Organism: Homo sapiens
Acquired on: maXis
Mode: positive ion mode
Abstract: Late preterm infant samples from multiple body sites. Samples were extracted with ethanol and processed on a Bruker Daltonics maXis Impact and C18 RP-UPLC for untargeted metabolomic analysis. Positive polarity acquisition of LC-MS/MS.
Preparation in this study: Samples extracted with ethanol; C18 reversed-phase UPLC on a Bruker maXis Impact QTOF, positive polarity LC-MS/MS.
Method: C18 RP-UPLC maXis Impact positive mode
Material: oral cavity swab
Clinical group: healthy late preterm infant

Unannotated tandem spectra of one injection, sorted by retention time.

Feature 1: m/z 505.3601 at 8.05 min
mz,intensity
105.0348,19
377.2047,15
385.1033,15
502.3223,29
502.3924,121
503.3419,31
503.3918,61
505.3612,999

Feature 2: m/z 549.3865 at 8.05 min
mz,intensity
337.1105,105
338.1153,37
546.4160,705
547.3757,120
547.4193,186
549.3848,999

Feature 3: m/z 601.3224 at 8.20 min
mz,intensity
177.0319,25
179.0719,101
259.0389,124
315.1024,336
316.1056,50
443.1903,46
445.2005,17
471.1851,97
472.1833,21
499.2532,89
500.2564,28
501.2656,40
527.2479,142
528.2505,39
545.2571,148
546.2607,37
599.4230,16
601.3217,999

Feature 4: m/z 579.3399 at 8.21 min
mz,intensity
152.9975,91
162.9824,83
180.9934,428
199.0036,85
216.9939,73
219.0088,74
235.0053,316
237.0575,110
244.9887,175
263.0002,999
264.0033,103
291.0698,40
293.1203,42
319.0638,138
375.1279,56
393.1370,49
449.2006,81

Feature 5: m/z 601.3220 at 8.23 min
mz,intensity
177.0326,32
179.0711,112
259.0394,135
315.1028,356
316.1062,45
427.1913,19
443.1891,31
445.2047,18
471.1855,85
472.1855,23
499.2520,95
500.2550,25
501.2678,49
527.2482,141
528.2512,41
545.2584,155
546.2626,34
601.3222,999

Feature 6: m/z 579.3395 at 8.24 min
mz,intensity
152.9977,67
162.9823,85
180.9934,437
199.0047,95
216.9943,69
219.0100,90
235.0053,346
237.0561,85
244.9895,186
263.0004,999
264.0036,77
281.0120,50
319.0634,148
375.1273,49
393.1387,49
449.2024,82

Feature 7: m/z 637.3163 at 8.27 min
mz,intensity
147.1204,56
337.0298,178
393.0937,284
394.0979,51
469.1255,41
525.1898,288
526.1943,87
581.2538,999
582.2564,327
583.2581,59
637.3174,431

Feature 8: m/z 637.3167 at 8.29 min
mz,intensity
147.1199,87
337.0299,259
393.0936,376
394.0978,61
469.1266,53
525.1896,319
526.1926,79
581.2530,999
582.2572,308
583.2604,59
637.3168,381

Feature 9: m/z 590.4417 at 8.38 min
mz,intensity
87.0457,150
108.0869,62
117.0936,140
137.1101,55
157.1246,46
209.0616,116
337.1129,119
365.1435,67
379.2124,84
411.3697,117
587.3631,130
587.4236,999
588.4268,565
590.4342,87

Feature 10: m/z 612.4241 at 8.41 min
mz,intensity
89.0601,30
259.0350,19
267.1619,22
315.0965,27
317.1804,47
337.1123,25
505.3468,26
506.3369,22
609.3549,81
609.4137,25
609.4707,21
610.3545,33
610.4280,24
612.4259,999

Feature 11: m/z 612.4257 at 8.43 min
mz,intensity
129.0205,45
175.1373,39
203.0219,57
317.1766,80
451.2826,46
457.2729,40
459.2836,37
477.2997,48
505.2953,43
609.3500,166
609.4187,79
609.4689,77
610.3453,83
610.4230,35
612.4250,999

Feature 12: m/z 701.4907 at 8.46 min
mz,intensity
177.1109,14
310.2835,20
311.2863,16
365.1445,36
659.3013,19
698.4542,20
699.4179,16
699.4651,32
699.5112,22
701.4934,999

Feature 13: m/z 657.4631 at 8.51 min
mz,intensity
337.1075,40
338.1135,51
339.1165,50
340.1208,60
654.4526,31
655.4500,46
657.4652,999

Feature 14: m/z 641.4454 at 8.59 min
mz,intensity
117.0920,19
149.0635,12
175.1359,14
305.1603,27
325.2009,52
337.1094,58
338.1155,17
455.3413,15
505.3471,14
563.3915,15
621.4336,17
638.4307,13
639.4401,26
641.4462,999

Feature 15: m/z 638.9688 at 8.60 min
mz,intensity
117.0926,999
175.1381,532
233.1819,274
303.1397,277
325.2006,851
326.2022,268
337.1115,860
447.2994,435
505.3432,522
563.3889,293
621.4326,464
635.4454,406
636.4459,287
637.3643,322
637.4492,728

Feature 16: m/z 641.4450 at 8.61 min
mz,intensity
117.0932,25
175.1364,21
233.1759,13
303.1467,16
305.1626,16
313.1989,14
325.2055,44
331.2127,14
337.1115,68
338.1143,16
389.2625,18
447.2987,17
563.3824,12
638.4181,17
638.9306,15
639.3803,14
639.4325,23
641.4438,999

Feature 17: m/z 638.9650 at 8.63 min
mz,intensity
99.0800,268
117.0935,422
175.1368,243
233.1818,301
325.2062,999
337.1104,839
447.2947,312
505.3471,262
581.2475,444
635.4415,218
637.3227,406
637.4393,706

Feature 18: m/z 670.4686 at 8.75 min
mz,intensity
117.0911,39
337.1079,70
365.1408,48
667.4141,38
667.4586,50
667.5203,131
668.4401,31
668.5222,91
670.4657,999

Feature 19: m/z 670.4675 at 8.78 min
mz,intensity
117.0941,12
157.1061,17
175.1362,14
233.1766,15
325.1991,20
331.2155,15
337.1103,22
355.2876,14
365.1435,19
447.3044,23
563.3822,15
667.3931,12
667.4511,19
667.5221,23
668.5300,22
670.4637,999

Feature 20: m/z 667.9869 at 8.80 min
mz,intensity
99.0854,505
117.0942,999
175.1373,928
186.1243,969
233.1774,938
313.2022,663
325.2056,408
337.1112,627
365.1398,439
389.2583,821
447.2938,800
505.3347,535
563.3881,571
621.4224,418
665.4313,739

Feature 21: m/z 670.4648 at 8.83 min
mz,intensity
115.0789,11
117.0928,34
175.1370,19
291.2231,12
313.2005,11
331.2162,12
337.1167,24
365.1354,11
389.2543,15
407.2068,33
408.2078,14
447.3047,15
505.3362,20
617.3186,15
621.4211,27
667.4842,28
667.5183,23
670.4661,999

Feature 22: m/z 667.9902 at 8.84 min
mz,intensity
115.0757,426
117.0920,667
157.1254,364
175.1379,436
325.2023,293
331.2069,329
337.1058,306
351.1233,361
365.1410,335
389.2550,709
407.2042,345
447.2938,596
505.3409,394
563.3852,579
621.4293,345
665.4113,410
665.5018,999
666.4388,329

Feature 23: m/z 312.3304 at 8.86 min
mz,intensity
88.0774,164
105.0359,372
149.0623,802
150.0611,41
310.3178,49
312.3313,999

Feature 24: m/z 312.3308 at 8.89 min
mz,intensity
88.0775,129
105.0350,279
149.0618,693
150.0659,41
310.3177,34
312.3309,999

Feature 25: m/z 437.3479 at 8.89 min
mz,intensity
109.1079,8
121.1021,17
133.1024,8
135.1198,11
137.1334,17
145.1012,8
149.0997,24
173.1347,19
177.1693,14
191.1825,12
199.1494,11
213.1242,9
233.1941,19
235.1716,16
287.2336,16
419.3300,24
420.3363,10
437.3467,999

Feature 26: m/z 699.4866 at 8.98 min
mz,intensity
117.0924,37
175.1341,15
184.0755,63
186.1244,13
233.1779,22
311.2944,24
331.2087,21
337.1125,16
339.2959,13
371.2429,19
389.2516,19
447.2971,24
448.3076,15
505.3431,21
621.4260,16
679.4786,15
697.4688,33
699.4863,999

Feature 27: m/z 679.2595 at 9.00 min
mz,intensity
337.1086,469
338.1137,89
365.1402,999
366.1444,204

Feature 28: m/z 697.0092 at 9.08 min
mz,intensity
117.0930,476
118.0958,283
140.0698,276
175.1368,367
197.1604,287
337.1094,999
447.3005,323
505.3400,360
563.3833,374
621.4291,309
679.4692,301
693.4556,330
695.4854,429

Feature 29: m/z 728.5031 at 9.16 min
mz,intensity
117.0946,49
175.1357,37
184.0778,28
233.1788,32
389.2540,27
505.3393,38
563.3809,39
621.4223,39
724.9846,42
725.4197,33
725.5032,47
725.8395,102
726.1801,58
726.5099,34
726.8373,32
728.5067,999

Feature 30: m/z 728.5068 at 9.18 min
mz,intensity
99.0837,12
117.0941,29
175.1371,27
186.1280,17
313.2033,15
337.1135,35
389.2539,23
447.3014,30
505.3330,21
506.3449,12
563.3878,15
621.4312,15
724.9764,33
725.5048,46
725.8433,52
726.1815,39
726.5183,15
728.5070,999
